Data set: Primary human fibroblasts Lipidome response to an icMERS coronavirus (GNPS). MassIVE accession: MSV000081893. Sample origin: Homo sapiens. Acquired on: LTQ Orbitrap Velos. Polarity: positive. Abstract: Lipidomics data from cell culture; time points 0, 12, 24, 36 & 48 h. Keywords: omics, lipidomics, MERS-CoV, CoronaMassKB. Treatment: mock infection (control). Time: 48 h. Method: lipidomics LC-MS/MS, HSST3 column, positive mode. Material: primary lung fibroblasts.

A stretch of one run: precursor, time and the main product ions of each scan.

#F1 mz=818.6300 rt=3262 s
759.7189 ... 100.0, 183.9681 ... 86.9, 633.6963 ... 68.8, 800.7247 ... 39.7, 563.7150 ... 29.2, 605.6119 ... 27.8, 635.6886 ... 23.4, 606.6890 ... 23.3, 631.6660 ... 20.7, 758.9774 ... 19.6

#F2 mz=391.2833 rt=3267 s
279.1456 ... 100.0, 148.9997 ... 83.2, 113.0666 ... 27.1, 167.0114 ... 21.3, 261.0396 ... 20.4, 71.0810 ... 6.5

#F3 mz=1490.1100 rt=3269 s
758.6667 ... 100.0, 732.6400 ... 92.7, 772.6964 ... 13.3, 746.7142 ... 13.3, 941.8627 ... 5.8, 915.7208 ... 5.3, 1431.3323 ... 5.3, 759.6617 ... 3.6, 733.6088 ... 3.6

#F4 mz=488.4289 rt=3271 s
471.5328 ... 100.0, 470.4029 ... 22.5, 250.2819 ... 17.2, 327.3481 ... 7.9, 432.4417 ... 4.0

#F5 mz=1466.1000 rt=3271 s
733.6578 ... 100.0, 732.6967 ... 81.9, 734.6285 ... 26.5, 747.6677 ... 13.5, 746.6863 ... 11.9, 759.6713 ... 8.0, 758.6633 ... 6.8, 707.6516 ... 6.1, 916.7197 ... 5.8, 706.6619 ... 5.7

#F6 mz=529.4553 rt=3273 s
511.4638 ... 100.0, 473.4589 ... 21.3, 413.4722 ... 19.2, 512.5180 ... 12.4, 328.3979 ... 11.3, 220.2463 ... 11.2, 493.8946 ... 10.0, 357.4063 ... 8.1, 495.6820 ... 7.9, 471.4901 ... 7.7

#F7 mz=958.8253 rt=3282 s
772.6188 ... 100.0, 940.8837 ... 74.3, 941.9497 ... 46.0, 605.7228 ... 35.8, 773.6249 ... 28.0, 927.0164 ... 27.0, 390.3257 ... 19.5, 901.1586 ... 18.2, 631.6081 ... 18.2, 227.2330 ... 18.0

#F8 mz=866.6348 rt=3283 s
681.7003 ... 100.0, 735.7107 ... 54.0, 734.6824 ... 22.0, 808.7794 ... 10.5, 848.9019 ... 10.0, 733.7239 ... 5.7, 611.6710 ... 5.0, 721.7144 ... 4.4, 683.7306 ... 4.3, 725.6547 ... 4.1

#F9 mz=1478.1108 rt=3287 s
758.6628 ... 100.0, 720.6763 ... 85.4, 772.7445 ... 15.0, 734.6631 ... 12.9, 746.6833 ... 11.1, 732.6245 ... 9.1, 941.7207 ... 7.3, 1419.2440 ... 5.3, 903.7605 ... 4.9, 759.6253 ... 4.6

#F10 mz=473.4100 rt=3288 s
361.2834 ... 100.0, 360.3383 ... 61.6, 342.3825 ... 50.1, 417.2823 ... 27.7, 135.0287 ... 25.6, 132.0987 ... 24.2, 248.1369 ... 18.1, 249.1149 ... 15.7, 359.4060 ... 15.5, 247.1694 ... 14.9

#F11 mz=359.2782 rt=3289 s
267.2686 ... 100.0, 135.1340 ... 84.0, 341.4024 ... 79.7, 247.1414 ... 77.2, 201.2420 ... 50.3, 159.1875 ... 34.6, 342.3513 ... 27.1, 157.1248 ... 24.7, 171.1713 ... 24.5, 185.1970 ... 24.1

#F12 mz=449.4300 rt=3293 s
431.4738 ... 100.0, 365.3573 ... 29.4, 323.3117 ... 28.8, 309.2895 ... 27.8, 281.2444 ... 24.9, 267.2331 ... 22.9, 295.2274 ... 21.9, 351.3444 ... 20.2, 253.2316 ... 20.1, 337.4002 ... 19.3

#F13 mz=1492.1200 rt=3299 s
759.6685 ... 100.0, 733.6556 ... 87.6, 732.6691 ... 82.1, 758.6865 ... 80.1, 760.6610 ... 27.3, 734.6399 ... 24.1, 773.7747 ... 14.5, 747.6971 ... 14.2, 746.7484 ... 11.4, 772.6843 ... 11.3

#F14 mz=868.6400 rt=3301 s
246.0878 ... 100.0, 184.0726 ... 72.5, 233.0675 ... 19.1, 262.0857 ... 6.5, 146.9813 ... 3.7, 399.4923 ... 3.6, 381.7850 ... 3.5, 185.0752 ... 3.5, 309.8240 ... 3.4, 106.8915 ... 3.3

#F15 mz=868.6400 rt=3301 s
683.6912 ... 100.0, 809.5531 ... 91.0, 613.6062 ... 88.6, 850.8064 ... 61.9, 810.7174 ... 57.7, 246.1589 ... 47.2, 836.8003 ... 41.1, 655.8009 ... 27.1, 851.8273 ... 24.6, 682.7756 ... 20.4

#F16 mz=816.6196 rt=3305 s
631.6600 ... 100.0, 675.6609 ... 22.3, 758.7662 ... 19.1, 630.6683 ... 12.3, 629.7172 ... 8.3, 184.0097 ... 6.2, 718.7932 ... 3.3

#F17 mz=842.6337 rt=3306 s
657.6666 ... 100.0, 656.6296 ... 19.5, 783.6190 ... 12.1, 655.7203 ... 11.3, 784.6743 ... 6.7, 184.0614 ... 5.5, 824.8182 ... 5.3

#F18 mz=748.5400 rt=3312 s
390.3063 ... 100.0, 184.0565 ... 55.7, 359.2809 ... 28.8, 730.6425 ... 23.2, 388.3019 ... 16.1, 185.0339 ... 13.9, 186.1042 ... 4.7, 362.3580 ... 3.6

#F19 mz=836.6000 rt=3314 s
184.0120 ... 100.0, 184.9890 ... 22.4, 651.6151 ... 15.6, 186.0038 ... 6.8, 678.5304 ... 5.0, 625.6381 ... 3.9, 262.0418 ... 3.2, 749.6550 ... 3.1

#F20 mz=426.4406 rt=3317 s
409.4590 ... 100.0, 408.3994 ... 69.8, 259.2551 ... 37.2, 320.3958 ... 20.9, 370.4235 ... 15.5, 391.4399 ... 11.1, 327.2755 ... 9.8, 373.4519 ... 9.2, 410.1314 ... 7.5, 102.1376 ... 7.4

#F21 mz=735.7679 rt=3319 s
184.0727 ... 100.0, 369.3905 ... 59.1, 368.3875 ... 59.0, 186.0767 ... 19.1, 185.0762 ... 16.7, 187.0806 ... 3.9, 387.2896 ... 3.3

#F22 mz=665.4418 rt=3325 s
609.4650 ... 100.0, 647.6898 ... 60.6, 608.5088 ... 40.2, 648.6631 ... 25.7, 630.7651 ... 22.4, 607.7592 ... 21.6, 646.7145 ... 20.9, 184.0759 ... 13.8, 309.3029 ... 12.9, 629.7909 ... 12.7

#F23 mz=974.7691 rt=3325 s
495.2638 ... 100.0, 551.3264 ... 52.7, 439.2018 ... 37.5, 368.3874 ... 10.9, 607.3881 ... 7.6, 383.1384 ... 4.0, 309.2753 ... 3.3

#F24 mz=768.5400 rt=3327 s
709.5522 ... 100.0, 627.6497 ... 56.6, 585.6204 ... 16.8, 626.6904 ... 9.6, 184.0295 ... 5.3, 625.6649 ... 4.5, 710.2112 ... 4.3

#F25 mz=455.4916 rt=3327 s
395.4737 ... 100.0, 438.4564 ... 15.9, 437.5009 ... 14.2, 399.3716 ... 8.3, 394.4536 ... 6.7, 218.2411 ... 6.5, 187.0805 ... 4.4, 381.4692 ... 3.8, 203.1928 ... 3.4, 396.4738 ... 3.2

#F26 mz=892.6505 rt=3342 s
707.7292 ... 100.0, 874.8123 ... 98.8, 761.7460 ... 80.3, 747.7310 ... 73.7, 760.7134 ... 34.3, 834.8633 ... 28.8, 860.8893 ... 20.4, 550.7657 ... 18.8, 875.8369 ... 14.9, 771.7512 ... 13.8

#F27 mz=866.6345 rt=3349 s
681.6996 ... 100.0, 611.6702 ... 33.3, 610.6571 ... 13.6, 848.7244 ... 13.2, 808.7516 ... 11.8, 749.7482 ... 9.6, 735.7153 ... 6.9, 725.7452 ... 6.9, 834.7877 ... 5.4, 748.7183 ... 5.0

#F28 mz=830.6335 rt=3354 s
647.4985 ... 100.0, 146.9812 ... 51.7, 184.0726 ... 30.0, 771.4896 ... 15.9, 625.5161 ... 15.2, 246.0878 ... 6.5

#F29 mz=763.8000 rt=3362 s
184.0726 ... 100.0, 382.4029 ... 88.9, 185.0762 ... 16.6, 186.0768 ... 4.0, 578.5171 ... 3.5, 387.2880 ... 3.1, 388.2908 ... 3.0

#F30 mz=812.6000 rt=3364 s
184.0421 ... 100.0, 184.9977 ... 28.4, 753.6392 ... 22.9, 627.6312 ... 17.4, 186.0297 ... 10.2, 725.7467 ... 9.0, 605.6591 ... 7.1, 207.9395 ... 6.7, 714.6779 ... 5.3

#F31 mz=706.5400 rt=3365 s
184.0664 ... 100.0, 565.6305 ... 49.4, 564.6635 ... 16.3, 563.6464 ... 5.6, 688.7271 ... 4.2, 185.0563 ... 3.9

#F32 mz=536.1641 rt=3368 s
299.0612 ... 100.0, 281.0507 ... 61.6, 149.0446 ... 55.6, 415.0359 ... 41.7, 344.9757 ... 25.1, 167.0551 ... 15.8, 359.0280 ... 15.7, 221.0838 ... 11.2, 223.0631 ... 10.8, 341.0173 ... 8.8

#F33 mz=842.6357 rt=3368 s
657.7080 ... 100.0, 701.6738 ... 41.6, 783.7151 ... 11.3, 784.6985 ... 9.1, 656.7480 ... 8.1, 655.8097 ... 5.0, 810.8475 ... 4.8, 824.7379 ... 4.6, 576.7407 ... 3.9

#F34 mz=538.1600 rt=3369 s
417.0337 ... 100.0, 301.0580 ... 95.5, 299.0608 ... 87.5, 149.0444 ... 61.4, 283.0475 ... 55.6, 281.0504 ... 50.3, 300.0613 ... 39.4, 505.1038 ... 26.8, 282.0507 ... 24.4, 361.0251 ... 22.8

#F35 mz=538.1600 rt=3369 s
521.2517 ... 100.0, 505.2227 ... 36.5, 520.4389 ... 12.6, 283.1282 ... 10.6, 281.1075 ... 7.5, 282.1105 ... 4.2, 504.2741 ... 3.0

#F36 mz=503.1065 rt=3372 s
149.0444 ... 100.0, 299.0610 ... 87.9, 281.0504 ... 51.7, 344.9753 ... 46.7, 415.0354 ... 44.4, 167.0550 ... 29.2, 359.0276 ... 22.8, 221.0835 ... 18.7, 239.0941 ... 12.3, 341.0169 ... 11.7

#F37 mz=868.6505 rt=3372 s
184.0726 ... 100.0, 307.2619 ... 91.0, 262.0828 ... 36.6, 246.0875 ... 17.1, 95.0855 ... 6.6, 109.1004 ... 6.1, 185.0764 ... 5.3, 146.9811 ... 4.0, 775.3202 ... 3.6, 137.1326 ... 3.4

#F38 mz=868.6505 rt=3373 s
850.7529 ... 100.0, 307.2395 ... 78.5, 683.6764 ... 68.8, 809.6943 ... 67.9, 810.7407 ... 50.2, 808.7610 ... 34.4, 613.6865 ... 29.4, 184.0179 ... 23.4, 627.6335 ... 22.8, 727.6943 ... 21.9

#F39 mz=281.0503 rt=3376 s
263.3134 ... 100.0, 207.1629 ... 34.9, 206.2124 ... 17.7, 245.2150 ... 13.0, 151.1347 ... 9.4, 238.1571 ... 8.5, 253.8212 ... 7.9, 262.2869 ... 7.0, 169.1884 ... 6.2, 162.1364 ... 5.9

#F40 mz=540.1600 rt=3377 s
301.0578 ... 100.0, 149.0443 ... 63.5, 283.0474 ... 55.6, 151.0409 ... 55.2, 302.0583 ... 41.9, 303.0554 ... 40.8, 522.5586 ... 33.9, 299.0608 ... 31.4, 268.2989 ... 31.2, 346.9728 ... 30.7

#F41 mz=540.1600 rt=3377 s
523.1548 ... 100.0, 507.1741 ... 32.3, 283.0400 ... 8.6, 521.9280 ... 6.6, 285.0672 ... 3.9, 284.0638 ... 3.6, 523.7985 ... 3.5

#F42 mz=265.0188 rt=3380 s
247.2399 ... 100.0, 149.1744 ... 10.3, 138.1650 ... 8.5, 248.2430 ... 7.5, 222.2236 ... 7.5, 206.1134 ... 7.3, 207.1406 ... 6.8, 169.2029 ... 6.2, 237.1866 ... 5.2, 179.1805 ... 3.9

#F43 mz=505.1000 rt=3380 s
149.0443 ... 100.0, 417.0332 ... 81.2, 301.0579 ... 63.0, 299.0605 ... 45.8, 283.0472 ... 42.4, 346.9732 ... 31.1, 167.0547 ... 29.6, 281.0503 ... 28.6, 151.0409 ... 26.8, 300.0610 ... 20.4

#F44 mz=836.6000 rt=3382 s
184.0461 ... 100.0, 651.6693 ... 44.3, 185.0173 ... 26.2, 186.0126 ... 8.6, 777.6036 ... 8.0, 311.3137 ... 5.3

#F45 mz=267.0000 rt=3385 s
95.0851 ... 100.0, 224.9780 ... 77.2, 98.0963 ... 74.7, 97.1011 ... 74.3, 184.0708 ... 68.9, 109.1006 ... 62.1

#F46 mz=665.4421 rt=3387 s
609.5215 ... 100.0, 647.7000 ... 34.1, 646.7585 ... 23.0, 608.4794 ... 21.4, 630.7302 ... 12.7, 553.4962 ... 11.5, 607.7877 ... 10.4, 648.6835 ... 9.7, 283.1628 ... 7.3, 581.3217 ... 7.1

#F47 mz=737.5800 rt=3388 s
184.0727 ... 100.0, 185.0762 ... 35.8, 186.0769 ... 27.2, 187.0805 ... 3.2

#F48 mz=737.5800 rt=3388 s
184.0114 ... 100.0, 185.0227 ... 42.6, 186.1053 ... 29.6, 187.0843 ... 4.4, 378.3954 ... 4.1, 719.7589 ... 4.0, 379.3884 ... 3.1

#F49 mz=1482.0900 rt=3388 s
735.7021 ... 100.0, 747.6993 ... 95.0, 734.7040 ... 94.6, 746.6543 ... 86.6, 748.6892 ... 37.9, 736.7042 ... 24.0, 761.7882 ... 22.9, 749.7731 ... 12.9, 760.7136 ... 11.2, 1422.1973 ... 8.2

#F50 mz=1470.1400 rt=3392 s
735.7144 ... 100.0, 734.7639 ... 89.6, 736.6829 ... 24.4, 749.7316 ... 17.1, 748.7544 ... 12.9, 918.7976 ... 6.6, 917.8306 ... 4.8, 750.7294 ... 4.2, 1410.3291 ... 4.1

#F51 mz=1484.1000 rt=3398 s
760.6825 ... 100.0, 735.7446 ... 13.4, 718.8134 ... 11.2, 736.8610 ... 10.4, 748.7224 ... 10.0, 734.6714 ... 9.1, 768.7679 ... 8.5, 766.8505 ... 8.0, 737.8812 ... 6.4, 749.8367 ... 6.0

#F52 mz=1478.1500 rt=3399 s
718.7262 ... 100.0, 760.7113 ... 74.1, 774.7224 ... 16.3, 744.7507 ... 12.8, 732.6204 ... 12.1, 734.7073 ... 10.6, 943.7682 ... 9.3, 761.7975 ... 7.3, 717.7966 ... 6.8, 1419.3975 ... 5.7

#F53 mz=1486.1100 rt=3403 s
761.7379 ... 100.0, 762.7866 ... 93.4, 718.7773 ... 59.2, 760.6743 ... 44.8, 768.7845 ... 36.1, 719.8799 ... 9.5, 734.7831 ... 8.6, 742.7655 ... 8.3, 732.7454 ... 7.9, 782.7937 ... 7.9

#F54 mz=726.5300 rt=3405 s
365.3209 ... 100.0, 364.3164 ... 85.2, 366.3017 ... 48.1, 708.6346 ... 47.1, 362.3141 ... 34.5, 707.6243 ... 19.8, 363.3321 ... 19.5, 361.3006 ... 18.2, 667.6364 ... 3.9

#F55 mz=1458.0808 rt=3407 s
734.7542 ... 100.0, 732.8786 ... 11.1, 760.8631 ... 10.5, 697.0400 ... 8.7, 782.7661 ... 8.4, 1316.0746 ... 6.5, 726.4606 ... 6.3, 722.7840 ... 6.2, 720.8155 ... 5.9, 1338.5687 ... 5.6

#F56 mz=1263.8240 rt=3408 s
972.9071 ... 100.0, 971.9229 ... 77.1, 369.4448 ... 33.4, 589.8656 ... 25.1, 971.0265 ... 21.6, 631.3307 ... 19.2, 660.6349 ... 19.1, 1228.3851 ... 18.9, 1205.0999 ... 18.3, 882.9753 ... 17.0

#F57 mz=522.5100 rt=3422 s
265.2714 ... 100.0, 264.2680 ... 57.0, 266.2746 ... 49.0, 283.2816 ... 25.2, 253.2712 ... 14.4, 282.2787 ... 13.7, 284.2847 ... 11.9, 252.2679 ... 8.5, 254.2746 ... 5.6, 522.5103 ... 4.9

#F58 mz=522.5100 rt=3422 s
504.6143 ... 100.0, 265.3193 ... 57.2, 264.3215 ... 31.0, 266.3061 ... 28.1, 503.7877 ... 13.4, 283.3169 ... 9.4, 282.3438 ... 4.4, 284.3558 ... 4.0, 505.2278 ... 3.8, 257.3177 ... 3.2

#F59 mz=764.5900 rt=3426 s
184.0727 ... 100.0, 186.0770 ... 43.1, 185.0763 ... 40.7, 187.0805 ... 10.1, 124.9995 ... 3.6

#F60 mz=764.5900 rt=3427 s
184.0980 ... 100.0, 185.0920 ... 54.3, 186.1006 ... 49.9, 187.0951 ... 12.6, 623.6345 ... 5.9, 721.5288 ... 4.7, 746.8097 ... 3.5

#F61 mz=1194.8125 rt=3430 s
841.3817 ... 100.0, 785.3447 ... 95.5, 731.5496 ... 59.0, 729.3882 ... 47.7, 675.4682 ... 40.4, 897.6121 ... 38.5, 619.4011 ... 17.9, 787.6432 ... 15.6, 953.5225 ... 15.6, 896.9471 ... 15.4

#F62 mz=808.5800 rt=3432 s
184.0728 ... 100.0, 625.5151 ... 32.8, 146.9814 ... 25.2, 749.5068 ... 18.5, 808.5813 ... 12.0, 603.5332 ... 11.0

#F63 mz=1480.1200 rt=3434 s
719.7021 ... 100.0, 760.7109 ... 93.2, 761.7279 ... 89.4, 718.7104 ... 89.3, 762.6831 ... 56.9, 720.7319 ... 48.1, 732.7338 ... 16.8, 775.8242 ... 16.3, 734.7455 ... 16.1, 733.6949 ... 14.5

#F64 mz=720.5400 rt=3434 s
184.0726 ... 100.0, 185.0761 ... 12.8, 579.5234 ... 12.3, 186.0768 ... 3.9

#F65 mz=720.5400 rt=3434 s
579.6373 ... 100.0, 184.0265 ... 56.0, 578.5861 ... 20.7, 577.5895 ... 10.7, 184.9941 ... 6.9

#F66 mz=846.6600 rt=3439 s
591.6268 ... 100.0, 661.8223 ... 45.7, 787.6486 ... 28.2, 828.9082 ... 19.3, 788.8560 ... 15.6, 705.7012 ... 11.3, 184.1269 ... 9.8, 761.7273 ... 8.5, 775.9409 ... 7.0, 309.3721 ... 6.6

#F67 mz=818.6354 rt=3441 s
677.6766 ... 100.0, 184.0122 ... 57.7, 760.7015 ... 32.3, 633.7494 ... 26.2, 759.6605 ... 9.4, 552.4827 ... 7.9, 800.8098 ... 7.3, 255.2579 ... 4.7, 309.3120 ... 4.0

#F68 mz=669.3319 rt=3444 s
652.2315 ... 100.0, 295.2741 ... 74.6, 340.0117 ... 23.2, 650.7248 ... 15.2, 277.2621 ... 9.2

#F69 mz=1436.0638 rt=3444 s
577.5166 ... 100.0, 184.0717 ... 13.6, 1159.5203 ... 11.3, 1185.1560 ... 6.5, 1136.7246 ... 5.3, 760.5670 ... 5.1, 145.9717 ... 4.4, 874.4075 ... 4.3, 263.7048 ... 4.1, 106.8928 ... 4.1

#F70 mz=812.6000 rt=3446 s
184.0205 ... 100.0, 184.9981 ... 29.6, 753.7500 ... 13.0, 186.0208 ... 9.1, 714.7740 ... 5.0, 725.6685 ... 3.8, 627.6575 ... 3.3, 605.6613 ... 3.1

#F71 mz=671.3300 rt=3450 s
654.4013 ... 100.0, 295.3157 ... 42.9, 296.3206 ... 20.7, 653.5173 ... 20.5, 297.3306 ... 16.2, 342.0676 ... 12.6, 341.0139 ... 7.7, 340.1431 ... 7.4, 652.4937 ... 5.1, 277.3393 ... 4.4

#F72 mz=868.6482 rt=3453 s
246.0881 ... 100.0, 184.0728 ... 83.4, 683.5956 ... 16.9, 504.3423 ... 12.6, 685.4167 ... 10.4, 309.2778 ... 7.7, 676.6139 ... 6.9, 124.9991 ... 6.4, 247.0921 ... 6.1, 482.3318 ... 5.9

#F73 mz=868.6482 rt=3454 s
683.7078 ... 100.0, 810.7295 ... 24.3, 850.7457 ... 22.8, 613.7068 ... 19.2, 808.7169 ... 10.8, 727.7057 ... 9.4, 482.5023 ... 9.0, 737.8103 ... 8.1, 246.0616 ... 7.9, 612.6743 ... 7.4

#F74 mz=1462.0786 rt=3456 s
603.6412 ... 100.0, 577.6111 ... 70.1, 744.6587 ... 66.8, 718.6313 ... 41.5, 717.7839 ... 4.1

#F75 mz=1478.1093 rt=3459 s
760.7402 ... 100.0, 718.6927 ... 56.5, 692.7029 ... 14.9, 732.8051 ... 13.7, 774.7917 ... 7.4, 786.7760 ... 6.8, 734.7750 ... 6.8, 943.8435 ... 6.2, 717.7283 ... 6.0, 1419.2797 ... 5.8

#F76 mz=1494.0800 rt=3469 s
760.7054 ... 100.0, 734.7072 ... 78.5, 603.6486 ... 57.1, 750.6670 ... 46.0, 744.6161 ... 43.2, 733.7000 ... 23.7, 761.7275 ... 19.5, 732.7299 ... 17.9, 774.7507 ... 13.2, 748.7677 ... 11.7

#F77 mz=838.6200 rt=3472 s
184.0810 ... 100.0, 185.0503 ... 25.1, 186.0513 ... 10.7, 653.7059 ... 5.9

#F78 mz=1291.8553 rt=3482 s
1000.9429 ... 100.0, 1000.0085 ... 54.5, 999.0311 ... 35.8, 1274.1472 ... 19.9, 998.0737 ... 12.5, 1089.1566 ... 9.7, 927.0092 ... 7.0, 1008.0176 ... 6.7, 1001.6492 ... 6.1, 786.8175 ... 5.8

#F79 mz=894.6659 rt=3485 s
763.8231 ... 100.0, 709.7544 ... 68.9, 836.7864 ... 57.5, 876.7948 ... 53.1, 639.7156 ... 50.9, 762.7244 ... 45.5, 638.6633 ... 21.2, 507.5460 ... 17.5, 753.7772 ... 14.6, 761.3635 ... 12.1

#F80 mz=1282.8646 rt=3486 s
993.0962 ... 100.0, 774.9281 ... 38.0, 1252.1898 ... 30.6, 760.7944 ... 30.2, 681.5757 ... 29.4, 849.3019 ... 23.3, 1248.2271 ... 22.3, 682.9669 ... 20.9, 1238.0673 ... 20.8, 841.8047 ... 20.7

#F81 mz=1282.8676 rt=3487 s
992.0997 ... 100.0, 1265.2599 ... 55.8, 1172.9121 ... 34.9, 787.0557 ... 33.6, 915.7340 ... 32.6, 972.0381 ... 29.3, 1251.1042 ... 28.0, 366.3812 ... 21.8, 1025.1692 ... 20.7, 678.5032 ... 20.1

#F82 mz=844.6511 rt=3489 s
659.6963 ... 100.0, 786.7660 ... 54.6, 703.7390 ... 15.9, 826.8494 ... 9.0, 785.5448 ... 8.5, 184.1040 ... 7.5, 808.9988 ... 3.7, 589.7814 ... 3.5, 281.3039 ... 3.3

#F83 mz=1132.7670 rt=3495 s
1114.8558 ... 100.0, 309.2833 ... 92.8, 1101.3479 ... 30.5, 1115.8220 ... 26.6, 1075.9130 ... 23.0, 1075.1112 ... 18.5, 340.3544 ... 17.9, 706.4371 ... 17.8, 911.2014 ... 15.7, 504.4277 ... 15.5

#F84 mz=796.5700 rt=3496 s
655.6749 ... 100.0, 737.6418 ... 34.9, 184.0565 ... 28.5, 615.7474 ... 13.9, 654.7477 ... 13.0, 616.7372 ... 11.9, 653.7120 ... 7.4, 264.2847 ... 6.7, 613.6150 ... 6.3, 265.2489 ... 5.3

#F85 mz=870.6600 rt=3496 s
309.2857 ... 100.0, 729.7103 ... 75.4, 307.2891 ... 61.0, 685.7605 ... 46.0, 852.7535 ... 29.5, 812.7784 ... 13.8, 811.6500 ... 11.3, 853.8458 ... 8.6, 184.0461 ... 7.2, 246.0999 ... 5.8

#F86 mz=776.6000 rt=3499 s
184.0195 ... 100.0, 184.9867 ... 25.7, 390.3120 ... 13.5, 758.5880 ... 11.2, 186.0046 ... 7.5, 364.3544 ... 4.4, 387.3715 ... 4.0

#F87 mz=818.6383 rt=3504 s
633.6622 ... 100.0, 184.0101 ... 65.8, 677.6448 ... 26.7, 759.6299 ... 22.6, 800.7595 ... 20.5, 760.7087 ... 9.8, 550.4786 ... 7.6, 775.6124 ... 5.4, 758.6935 ... 3.8

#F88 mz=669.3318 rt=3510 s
652.1924 ... 100.0, 295.2599 ... 64.2, 650.7036 ... 25.8, 340.0276 ... 22.6, 277.2650 ... 8.5, 613.6241 ... 8.3, 612.6929 ... 3.6, 652.8940 ... 3.6

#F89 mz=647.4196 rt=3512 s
591.3582 ... 100.0, 535.2952 ... 88.7, 647.4208 ... 50.7, 479.2330 ... 25.8, 423.1713 ... 4.2

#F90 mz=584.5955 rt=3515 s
566.7093 ... 100.0, 296.3695 ... 32.1, 454.5467 ... 19.0, 496.6006 ... 17.4, 524.6667 ... 13.5, 538.6910 ... 9.5, 299.3707 ... 7.8, 284.3243 ... 6.0, 312.3708 ... 4.9, 548.7033 ... 4.1

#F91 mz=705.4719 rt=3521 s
365.3158 ... 100.0, 366.3187 ... 70.1, 364.3332 ... 59.9, 184.0437 ... 55.2, 686.7236 ... 43.0, 687.7026 ... 32.2, 340.3370 ... 25.1, 392.3364 ... 20.8, 391.3425 ... 20.2, 341.3467 ... 19.9

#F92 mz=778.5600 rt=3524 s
393.3429 ... 100.0, 392.3516 ... 72.1, 760.6757 ... 65.1, 394.3274 ... 54.5, 390.3417 ... 40.0, 386.3398 ... 31.8, 387.3442 ... 23.5, 385.3335 ... 17.1, 184.0680 ... 16.9, 389.3945 ... 16.4

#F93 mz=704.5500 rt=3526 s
184.0727 ... 100.0, 340.2920 ... 68.6, 341.2945 ... 37.5, 339.2886 ... 37.2, 314.2764 ... 10.3, 365.2630 ... 10.2, 364.2590 ... 5.6, 315.2773 ... 5.6, 185.0763 ... 5.5, 313.2725 ... 5.4

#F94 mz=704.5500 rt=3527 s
365.3317 ... 100.0, 364.3290 ... 65.5, 366.3219 ... 53.1, 686.7028 ... 34.0, 340.3406 ... 23.3, 391.3558 ... 16.3, 341.3309 ... 14.1, 339.3365 ... 12.8, 563.6139 ... 11.2, 390.3432 ... 10.5

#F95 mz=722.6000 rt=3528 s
184.0620 ... 100.0, 185.0278 ... 21.8, 186.0279 ... 3.4

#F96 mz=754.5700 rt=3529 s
365.3397 ... 100.0, 613.6661 ... 82.4, 364.3596 ... 76.3, 366.2958 ... 45.9, 736.6954 ... 44.6, 390.3786 ... 43.5, 391.3663 ... 35.1, 711.6447 ... 33.3, 389.3949 ... 23.5, 695.6423 ... 16.6

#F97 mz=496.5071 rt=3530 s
479.5717 ... 100.0, 478.5550 ... 79.5, 460.7145 ... 15.9, 167.1582 ... 13.6, 123.1530 ... 13.5, 440.3600 ... 10.6

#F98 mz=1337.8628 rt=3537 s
770.8182 ... 100.0, 800.7389 ... 38.5, 786.7982 ... 34.5, 1304.2635 ... 25.5, 592.7794 ... 21.4, 560.5873 ... 16.9, 772.8668 ... 16.9, 812.7944 ... 16.9, 885.2061 ... 16.4, 568.7456 ... 15.6

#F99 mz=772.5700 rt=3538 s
631.6587 ... 100.0, 184.0230 ... 69.1, 630.6537 ... 19.8, 629.6792 ... 8.2, 185.0073 ... 8.1, 713.5818 ... 7.7, 712.5856 ... 4.3, 754.7328 ... 3.6, 729.5936 ... 3.1

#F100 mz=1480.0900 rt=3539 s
720.7450 ... 100.0, 760.7660 ... 80.0, 777.7477 ... 69.0, 778.7030 ... 44.5, 776.5907 ... 31.0, 734.7114 ... 26.6, 746.7599 ... 21.6, 392.3703 ... 19.1, 774.7850 ... 17.2, 719.7936 ... 13.6
